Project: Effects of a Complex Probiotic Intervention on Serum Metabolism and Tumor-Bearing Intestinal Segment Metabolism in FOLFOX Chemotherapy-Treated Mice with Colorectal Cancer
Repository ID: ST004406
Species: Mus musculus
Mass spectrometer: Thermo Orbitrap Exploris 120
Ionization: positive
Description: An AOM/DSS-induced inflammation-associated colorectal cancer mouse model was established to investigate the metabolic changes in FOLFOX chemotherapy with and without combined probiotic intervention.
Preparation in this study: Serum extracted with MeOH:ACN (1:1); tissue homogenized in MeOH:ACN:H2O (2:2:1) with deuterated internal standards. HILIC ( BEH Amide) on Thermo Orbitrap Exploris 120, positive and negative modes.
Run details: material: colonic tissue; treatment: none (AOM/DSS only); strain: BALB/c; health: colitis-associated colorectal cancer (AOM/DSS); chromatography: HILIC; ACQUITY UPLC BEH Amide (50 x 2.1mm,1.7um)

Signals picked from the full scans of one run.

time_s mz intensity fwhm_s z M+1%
25 760.547 3.4e5 5 1 71
25 142.035 2.7e5 11 - -
25 500.274 2.6e5 7 - -
25 72.044 2.4e5 3 - -
25 182.081 2.3e5 3 - -
25 584.473 2.3e5 5 - -
25 185.071 2.1e5 3 - -
25 805.476 2.0e5 5 - -
25 357.204 1.7e5 5 - -
25 543.320 1.6e5 5 - -
25 823.559 1.5e5 3 - -
25 139.123 9.9e4 11 - -
26 246.242 1.4e6 3 - -
26 205.118 7.2e5 3 - -
26 314.207 6.2e5 3 - -
26 346.331 5.1e5 3 - -
26 700.572 5.0e5 2 1 49
26 426.321 4.8e5 5 - -
26 394.259 4.6e5 5 - -
26 89.071 4.6e5 5 - -
26 393.220 3.9e5 3 - -
26 424.306 2.6e5 4 - -
26 396.274 2.5e5 9 - -
26 361.235 2.2e5 4 - -
26 403.245 2.1e5 5 - -
26 393.186 1.8e5 6 - -
26 516.249 1.6e5 9 - -
26 419.220 1.6e5 3 - -
27 283.129 1.4e6 3 - -
27 279.137 1.3e6 3 - -
27 482.360 1.3e6 3 1 26
27 301.119 1.3e6 3 - -
27 459.284 1.2e6 3 - -
27 149.074 1.1e6 3 - -
27 439.319 1.0e6 3 1 25
27 422.290 8.8e5 4 1 27
27 475.259 4.6e5 3 - -
27 334.143 4.5e5 2 - -
27 358.242 4.2e5 3 - -
27 399.214 3.7e5 3 - -
27 351.193 3.0e5 3 - -
27 224.076 2.6e5 7 - -
27 206.066 2.6e5 8 - -
27 415.188 2.5e5 3 - -
27 308.160 2.0e5 3 - -
27 173.078 1.5e6 3 - -
27 533.335 1.4e6 2 1 23
27 559.350 1.3e6 3 - -
27 124.052 1.1e6 3 - -
27 218.092 9.0e5 5 1 12
27 168.123 8.0e5 3 - -
27 537.259 6.9e5 3 - -
27 304.186 5.9e5 6 - -
27 89.060 5.2e5 3 - -
27 336.167 5.1e5 3 - -
27 260.160 5.0e5 3 - -
27 146.060 4.5e5 5 - -
27 330.264 4.0e5 4 - -
27 133.086 3.6e5 5 - -
27 125.059 3.4e5 2 - -
27 80.049 3.4e5 2 - -
27 189.052 3.3e5 3 - -
27 484.377 3.1e5 3 - -
27 548.363 2.6e5 3 - -
27 177.112 2.6e5 3 - -
27 184.003 2.4e5 6 - -
27 188.081 1.7e5 4 - -
27 336.224 1.6e5 7 - -
27 296.158 1.5e5 5 - -
27 112.999 1.5e5 5 - -
27 192.106 1.3e5 5 - -
27 342.143 1.3e5 3 - -
27 187.225 1.2e5 11 - -
27 285.098 1.2e5 6 - -
27 401.283 1.2e5 5 - -
28 363.082 1.9e6 3 1 16
28 120.065 1.9e6 3 - -
28 337.105 1.2e6 3 - -
28 456.345 1.2e6 6 1 24
28 433.269 9.4e5 4 1 23
28 328.321 8.6e5 3 - -
28 370.259 7.0e5 5 1 24
28 299.149 6.4e5 3 - -
28 358.295 4.5e5 4 - -
28 325.216 4.3e5 8 - -
28 449.243 3.7e5 3 - -
28 310.310 2.7e5 2 - -
28 208.154 2.0e5 3 - -
28 188.175 1.8e5 9 - -
28 102.055 1.7e5 3 - -
28 147.055 1.5e5 5 - -
28 318.148 1.3e5 3 - -
28 297.242 1.3e5 5 - -
28 84.064 1.1e5 7 - -
29 321.131 1.9e6 3 - -
29 131.118 1.6e6 3 - -
29 130.086 1.1e6 4 - -
29 218.211 8.9e5 3 - -
29 86.096 7.6e5 5 - -
29 344.207 6.4e5 4 - -
29 279.097 6.2e5 3 - -
29 107.967 5.3e5 5 - -
29 187.144 5.1e5 3 - -
29 337.236 3.0e5 5 - -
29 165.076 2.4e5 3 - -
29 168.025 2.1e5 9 - -
29 592.391 1.5e5 3 - -
29 288.253 1.3e5 5 - -
29 170.117 1.0e5 4 - -
29 126.055 9.8e4 6 - -
29 282.279 2.0e6 3 1 19
29 328.233 1.1e6 4 - -
29 235.107 1.0e6 3 - -
29 375.214 9.1e5 5 1 21
29 305.157 6.7e5 3 - -
29 391.188 6.4e5 5 1 20
29 206.138 4.8e5 3 - -
29 349.208 3.5e5 3 - -
29 290.171 3.3e5 4 - -
29 231.133 2.3e5 5 - -
29 304.150 2.1e5 3 - -
29 286.139 1.9e5 3 - -
29 129.066 1.8e5 5 - -
29 112.050 1.8e5 8 - -
29 196.144 1.6e5 3 - -
29 102.091 1.5e5 7 - -
29 418.246 1.5e5 3 - -
29 156.102 1.5e5 3 - -
29 246.116 1.3e5 4 - -
29 383.255 1.2e5 3 - -
29 172.152 1.1e5 7 - -
29 192.030 1.0e5 5 - -
29 244.136 9.9e4 3 - -
30 191.102 1.8e6 5 - -
30 205.118 1.3e6 3 - -
30 272.233 1.3e6 3 1 16
30 274.176 1.0e6 4 - -
30 581.239 1.0e6 7 1 39
30 300.265 8.9e5 3 1 18
30 246.152 8.9e5 4 - -
30 335.221 8.1e5 7 - -
30 214.155 8.1e5 3 - -
30 209.165 6.6e5 3 - -
30 249.157 5.9e5 3 - -
30 380.279 5.8e5 5 - -
30 298.274 4.8e5 3 - -
30 351.174 4.1e5 3 - -
30 113.071 3.9e5 4 - -
30 163.123 2.9e5 5 - -
30 235.128 2.6e5 3 - -
30 154.122 2.4e5 3 - -
30 352.248 2.3e5 3 - -
30 280.263 2.2e5 3 - -
30 280.165 2.0e5 3 - -
30 137.046 1.8e5 15 - -
30 367.284 1.6e5 3 - -
30 353.232 1.6e5 7 - -
30 101.071 1.4e5 5 - -
30 203.139 1.4e5 3 - -
30 155.118 1.3e5 11 - -
30 157.097 1.1e5 3 - -
30 636.417 1.1e5 3 - -
31 398.290 1.5e6 7 1 24
31 327.201 1.3e6 3 - -
31 372.259 5.1e5 3 - -
31 365.157 4.4e5 3 - -
31 149.071 3.7e5 7 - -
31 168.954 3.0e5 7 - -
31 173.128 2.9e5 4 - -
31 184.928 2.9e5 7 - -
31 401.230 1.7e5 7 - -
31 478.197 1.5e5 3 - -
31 200.902 1.5e5 7 - -
31 135.044 1.5e5 7 - -
31 163.050 1.3e5 5 - -
31 310.274 1.3e5 3 - -
31 84.044 1.0e5 7 - -
32 187.107 1.5e6 3 - -
32 250.956 1.2e6 4 - -
32 234.982 1.0e6 4 - -
32 462.950 7.7e5 3 1 15
32 178.971 7.2e5 3 - -
32 478.924 5.5e5 3 - -
32 162.998 4.6e5 3 - -
32 125.071 4.5e5 9 - -
32 446.976 4.3e5 3 - -
32 266.930 3.3e5 3 - -
32 229.154 2.9e5 3 - -
32 194.945 2.8e5 3 - -
32 223.056 2.6e5 3 - -
32 396.921 2.5e5 3 - -
32 414.321 2.3e5 4 - -
32 292.132 2.1e5 4 - -
32 239.034 2.0e5 3 - -
32 412.895 1.9e5 3 - -
32 400.307 1.8e5 6 - -
32 373.245 1.7e5 3 - -
32 296.099 1.7e5 3 - -
32 198.007 1.6e5 3 - -
32 334.197 1.6e5 3 - -
